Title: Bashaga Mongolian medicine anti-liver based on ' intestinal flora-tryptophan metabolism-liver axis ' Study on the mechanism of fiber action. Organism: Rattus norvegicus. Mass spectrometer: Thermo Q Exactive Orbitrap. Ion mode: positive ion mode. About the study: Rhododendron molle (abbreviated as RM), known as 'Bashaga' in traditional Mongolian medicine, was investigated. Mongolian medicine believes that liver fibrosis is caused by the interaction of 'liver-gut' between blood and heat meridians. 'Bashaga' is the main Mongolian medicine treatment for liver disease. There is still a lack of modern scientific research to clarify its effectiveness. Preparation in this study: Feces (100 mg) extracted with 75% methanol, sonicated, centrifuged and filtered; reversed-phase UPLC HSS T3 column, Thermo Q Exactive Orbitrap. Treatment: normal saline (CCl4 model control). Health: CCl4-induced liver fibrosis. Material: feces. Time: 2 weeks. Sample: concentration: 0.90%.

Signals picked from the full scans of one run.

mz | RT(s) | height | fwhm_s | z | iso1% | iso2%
111.0446 | 154 | 3.7e5 | 30 | - | - | -
216.0872 | 154 | 3.6e5 | 11 | - | - | -
176.0922 | 154 | 3.5e5 | 13 | - | - | -
182.0679 | 154 | 3.5e5 | 13 | - | - | -
346.1980 | 154 | 3.3e5 | 17 | - | - | -
312.1446 | 154 | 3.1e5 | 30 | - | - | -
357.1661 | 154 | 3.1e5 | 13 | - | - | -
153.0661 | 154 | 3.0e5 | 19 | - | - | -
280.1298 | 154 | 2.8e5 | 21 | - | - | -
180.0658 | 154 | 2.8e5 | 21 | - | - | -
298.1402 | 154 | 2.7e5 | 17 | - | - | -
129.1026 | 154 | 2.6e5 | 11 | - | - | -
178.0866 | 154 | 2.6e5 | 21 | - | - | -
274.1765 | 154 | 2.4e5 | 28 | - | - | -
354.1663 | 154 | 2.3e5 | 17 | - | - | -
215.1395 | 156 | 2.3e6 | 11 | - | - | -
275.1241 | 156 | 1.6e6 | 8 | - | - | -
285.1561 | 156 | 1.6e6 | 11 | - | - | -
240.1235 | 156 | 1.3e6 | 13 | - | - | -
354.2028 | 156 | 1.3e6 | 8 | - | - | -
225.1238 | 156 | 1.3e6 | 23 | - | - | -
148.0396 | 156 | 1.3e6 | 8 | - | - | -
228.1347 | 156 | 1.3e6 | 13 | - | - | -
311.0918 | 156 | 1.2e6 | 8 | - | - | -
203.2235 | 156 | 1.0e6 | 8 | - | - | -
257.1137 | 156 | 9.6e5 | 15 | - | - | -
169.0975 | 156 | 9.6e5 | 17 | - | - | -
355.1869 | 156 | 9.5e5 | 11 | - | - | -
310.1765 | 156 | 8.1e5 | 17 | - | - | -
216.1347 | 156 | 7.9e5 | 8 | - | - | -
253.1187 | 156 | 7.1e5 | 30 | - | - | -
257.1576 | 156 | 7.0e5 | 8 | - | - | -
282.1453 | 156 | 6.8e5 | 11 | - | - | -
260.1496 | 156 | 6.6e5 | 13 | - | - | -
269.1138 | 156 | 6.4e5 | 11 | - | - | -
268.1296 | 156 | 6.1e5 | 25 | - | - | -
210.0766 | 156 | 5.5e5 | 17 | - | - | -
183.1132 | 156 | 5.4e5 | 15 | - | - | -
301.1400 | 156 | 5.3e5 | 17 | - | - | -
239.1030 | 156 | 5.2e5 | 15 | - | - | -
238.1077 | 156 | 5.1e5 | 21 | - | - | -
299.1250 | 156 | 4.3e5 | 28 | - | - | -
154.6024 | 156 | 4.0e5 | 11 | - | - | -
294.1454 | 156 | 3.9e5 | 17 | - | - | -
303.1665 | 156 | 3.7e5 | 10 | - | - | -
313.1399 | 156 | 3.7e5 | 30 | - | - | -
199.1445 | 156 | 3.6e5 | 19 | - | - | -
317.1825 | 156 | 3.3e5 | 17 | - | - | -
193.0976 | 156 | 3.3e5 | 13 | - | - | -
289.1762 | 156 | 3.3e5 | 21 | - | - | -
254.1028 | 156 | 3.2e5 | 36 | - | - | -
293.1136 | 156 | 3.1e5 | 15 | - | - | -
322.1767 | 156 | 3.0e5 | 23 | - | - | -
228.1235 | 156 | 2.9e5 | 28 | - | - | -
353.1711 | 156 | 2.9e5 | 23 | - | - | -
273.1813 | 156 | 2.6e5 | 19 | - | - | -
209.0925 | 156 | 2.4e5 | 32 | - | - | -
164.0709 | 156 | 2.1e5 | 47 | - | - | -
217.1551 | 158 | 2.0e6 | 15 | - | - | -
254.1392 | 158 | 1.9e6 | 11 | 1 | 21 | -
256.1185 | 158 | 9.7e5 | 13 | - | - | -
285.1450 | 158 | 8.5e5 | 21 | - | - | -
204.1238 | 158 | 7.4e5 | 19 | - | - | -
140.0709 | 158 | 5.4e5 | 30 | - | - | -
294.1817 | 158 | 5.1e5 | 11 | - | - | -
154.0865 | 158 | 5.0e5 | 21 | - | - | -
289.1222 | 158 | 5.0e5 | 8 | - | - | -
213.0874 | 158 | 3.4e5 | 23 | - | - | -
281.1138 | 158 | 3.1e5 | 15 | - | - | -
251.1031 | 158 | 2.9e5 | 26 | - | - | -
235.1079 | 158 | 2.6e5 | 23 | - | - | -
269.1500 | 160 | 1.9e6 | 21 | - | - | -
281.1500 | 160 | 1.8e6 | 17 | - | - | -
111.9689 | 160 | 1.3e6 | 85 | - | - | -
251.1393 | 160 | 1.3e6 | 19 | - | - | -
234.1242 | 160 | 1.2e6 | 9 | - | - | -
253.1551 | 160 | 1.1e6 | 15 | - | - | -
280.1660 | 160 | 9.1e5 | 21 | - | - | -
181.1339 | 160 | 8.2e5 | 13 | - | - | -
231.1458 | 160 | 7.9e5 | 19 | - | - | -
295.1294 | 160 | 7.8e5 | 13 | - | - | -
324.1811 | 160 | 7.6e5 | 9 | - | - | -
110.5220 | 160 | 5.7e5 | 9 | - | - | -
158.1180 | 160 | 3.9e5 | 23 | - | - | -
288.1923 | 160 | 3.8e5 | 17 | - | - | -
284.1246 | 160 | 3.7e5 | 28 | - | - | -
266.1389 | 160 | 3.6e5 | 13 | - | - | -
332.1817 | 160 | 3.5e5 | 19 | - | - | -
327.1555 | 160 | 3.2e5 | 34 | - | - | -
479.1882 | 160 | 3.2e5 | 11 | - | - | -
238.1441 | 160 | 2.7e5 | 21 | - | - | -
204.1599 | 160 | 2.7e5 | 15 | - | - | -
343.1983 | 160 | 2.4e5 | 15 | - | - | -
382.1977 | 160 | 2.2e5 | 24 | - | - | -
380.1822 | 160 | 1.9e5 | 30 | - | - | -
336.1559 | 162 | 2.2e6 | 11 | - | - | -
227.9958 | 162 | 1.7e6 | 9 | - | - | -
149.0601 | 162 | 1.0e6 | 11 | - | - | -
208.1337 | 162 | 9.7e5 | 17 | - | - | -
279.1344 | 162 | 9.5e5 | 11 | - | - | -
101.0604 | 162 | 7.9e5 | 6 | - | - | -
200.0922 | 162 | 7.8e5 | 15 | - | - | -
252.1234 | 162 | 7.8e5 | 19 | - | - | -
206.1180 | 162 | 7.0e5 | 9 | - | - | -
325.1398 | 162 | 5.0e5 | 23 | - | - | -
360.2140 | 162 | 5.0e5 | 15 | - | - | -
248.1137 | 162 | 4.5e5 | 17 | - | - | -
323.1606 | 162 | 4.2e5 | 19 | - | - | -
180.9901 | 162 | 4.0e5 | 92 | - | - | -
237.0872 | 162 | 3.6e5 | 13 | - | - | -
213.1602 | 162 | 3.3e5 | 9 | - | - | -
332.2184 | 162 | 3.3e5 | 9 | - | - | -
307.1294 | 162 | 2.9e5 | 21 | - | - | -
282.1818 | 162 | 2.8e5 | 36 | - | - | -
139.0756 | 162 | 2.6e5 | 30 | - | - | -
338.1714 | 162 | 2.6e5 | 26 | - | - | -
214.1078 | 162 | 2.6e5 | 47 | - | - | -
199.1809 | 162 | 2.4e5 | 30 | - | - | -
283.1657 | 164 | 2.1e6 | 11 | - | - | -
233.1500 | 164 | 2.1e6 | 11 | - | - | -
311.1606 | 164 | 1.8e6 | 15 | - | - | -
237.1238 | 164 | 1.4e6 | 15 | - | - | -
202.1078 | 164 | 1.1e6 | 13 | - | - | -
203.1395 | 164 | 1.1e6 | 11 | - | - | -
265.1551 | 164 | 1.1e6 | 32 | - | - | -
189.1238 | 164 | 9.4e5 | 11 | - | - | -
260.1610 | 164 | 9.1e5 | 13 | - | - | -
511.2922 | 164 | 7.6e5 | 9 | - | - | -
219.1133 | 164 | 6.6e5 | 11 | - | - | -
184.0973 | 164 | 6.1e5 | 13 | - | - | -
110.5222 | 164 | 6.1e5 | 9 | - | - | -
301.1763 | 164 | 5.7e5 | 19 | - | - | -
142.1230 | 164 | 5.4e5 | 15 | - | - | -
293.1500 | 164 | 4.1e5 | 21 | - | - | -
242.1503 | 164 | 3.6e5 | 11 | - | - | -
304.1663 | 164 | 3.6e5 | 9 | - | - | -
221.0924 | 164 | 3.3e5 | 15 | - | - | -
117.9601 | 164 | 3.3e5 | 53 | - | - | -
112.9673 | 164 | 3.1e5 | 79 | - | - | -
192.1023 | 164 | 2.8e5 | 23 | - | - | -
350.1716 | 164 | 2.4e5 | 9 | - | - | -
294.1342 | 164 | 2.0e5 | 17 | - | - | -
154.0502 | 166 | 1.6e6 | 15 | - | - | -
148.1124 | 166 | 1.1e6 | 11 | - | - | -
218.0929 | 166 | 6.2e5 | 15 | - | - | -
250.1441 | 166 | 5.7e5 | 9 | - | - | -
236.1285 | 166 | 5.5e5 | 15 | - | - | -
348.1561 | 166 | 5.1e5 | 13 | - | - | -
244.1185 | 166 | 4.7e5 | 36 | - | - | -
233.1289 | 166 | 4.5e5 | 13 | - | - | -
198.1130 | 166 | 4.2e5 | 22 | - | - | -
362.2081 | 166 | 4.0e5 | 11 | - | - | -
355.1505 | 166 | 3.9e5 | 17 | - | - | -
366.1664 | 166 | 3.5e5 | 19 | - | - | -
291.1343 | 166 | 3.0e5 | 15 | - | - | -
280.1549 | 166 | 2.6e5 | 11 | - | - | -
314.2079 | 169 | 6.5e5 | 13 | - | - | -
359.2115 | 169 | 4.9e5 | 9 | - | - | -
325.1509 | 169 | 3.1e5 | 9 | - | - | -
183.0769 | 169 | 3.0e5 | 11 | - | - | -
290.1715 | 169 | 2.8e5 | 21 | - | - | -
237.1602 | 171 | 2.2e6 | 19 | 1 | 12 | -
281.1865 | 171 | 2.0e6 | 9 | - | - | -
240.1235 | 171 | 2.0e6 | 9 | - | - | -
206.0453 | 171 | 1.8e6 | 11 | - | - | -
171.9933 | 171 | 1.6e6 | 62 | - | - | -
303.0068 | 171 | 1.1e6 | 6 | - | - | -
191.0707 | 171 | 9.7e5 | 6 | - | - | -
319.1515 | 171 | 8.9e5 | 13 | - | - | -
351.2762 | 171 | 7.8e5 | 6 | - | - | -
346.1152 | 171 | 7.1e5 | 9 | - | - | -
246.0800 | 171 | 7.1e5 | 9 | - | - | -
125.9646 | 171 | 6.6e5 | 102 | - | - | -
218.1391 | 171 | 5.9e5 | 32 | - | - | -
284.1497 | 171 | 5.4e5 | 28 | - | - | -
114.9675 | 171 | 5.3e5 | 94 | - | - | -
114.9646 | 171 | 5.1e5 | 68 | - | - | -
216.1235 | 171 | 4.5e5 | 40 | - | - | -
339.1921 | 171 | 4.4e5 | 19 | - | - | -
339.1558 | 171 | 4.4e5 | 34 | - | - | -
257.1865 | 171 | 4.2e5 | 9 | - | - | -
235.1445 | 171 | 4.1e5 | 21 | - | - | -
256.1377 | 171 | 3.9e5 | 11 | - | - | -
191.1183 | 171 | 3.8e5 | 30 | - | - | -
286.1766 | 171 | 3.8e5 | 41 | - | - | -
264.1599 | 171 | 3.4e5 | 15 | - | - | -
156.1023 | 171 | 3.2e5 | 11 | - | - | -
330.2027 | 171 | 2.8e5 | 13 | - | - | -
296.1974 | 171 | 2.7e5 | 13 | - | - | -
348.1925 | 171 | 2.7e5 | 19 | - | - | -
301.1512 | 171 | 2.7e5 | 9 | - | - | -
296.1499 | 171 | 2.5e5 | 19 | - | - | -
277.1554 | 171 | 1.6e5 | 19 | - | - | -
305.1712 | 173 | 2.0e6 | 9 | - | - | -
245.1612 | 173 | 7.8e5 | 11 | - | - | -
115.9646 | 173 | 5.2e5 | 49 | - | - | -
324.2175 | 173 | 5.0e5 | 9 | - | - | -
287.1605 | 173 | 4.4e5 | 34 | - | - | -
249.1236 | 173 | 4.1e5 | 26 | - | - | -
183.1021 | 173 | 4.0e5 | 19 | - | - | -
